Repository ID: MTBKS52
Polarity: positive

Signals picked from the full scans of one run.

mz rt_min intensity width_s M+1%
175.111 0.93 4.9e1 4 -
867.775 0.93 4.9e1 4 -
631.144 0.93 4.7e1 3 -
1227.359 0.93 4.4e1 3 -
115.040 0.93 3.5e1 4 -
189.040 0.93 2.8e1 7 -
1798.159 0.93 2.3e1 5 -
696.212 0.94 8.7e1 3 -
514.124 0.94 7.6e1 4 -
673.171 0.94 6.8e1 3 -
1049.321 0.94 6.5e1 3 -
645.156 0.94 5.7e1 4 -
576.091 0.94 5.5e1 3 -
448.167 0.94 5.4e1 5 -
381.546 0.94 5.3e1 4 -
146.091 0.94 4.8e1 2 -
187.105 0.94 4.5e1 4 -
558.077 0.94 4.2e1 4 -
133.058 0.94 3.0e1 4 -
1570.973 0.94 2.9e1 2 -
120.065 0.94 2.7e1 3 -
738.154 0.95 8.5e1 5 -
739.152 0.95 7.4e1 4 38
322.080 0.95 6.9e1 3 -
478.139 0.95 4.7e1 2 -
354.102 0.95 4.3e1 4 -
797.131 0.96 7.7e1 2 -
799.124 0.96 4.2e1 4 -
776.115 0.96 3.7e1 5 -
157.011 0.96 2.7e1 6 -
1241.168 0.96 3.4e1 3 -
455.007 0.96 2.9e1 5 -
607.086 0.97 7.2e1 3 -
569.119 0.97 5.2e1 3 -
499.111 0.97 4.4e1 10 -
495.013 0.97 2.5e1 3 -
244.988 0.98 8.0e1 3 -
169.014 0.98 6.1e1 4 -
843.129 0.98 4.0e1 5 -
519.002 0.98 3.3e1 7 -
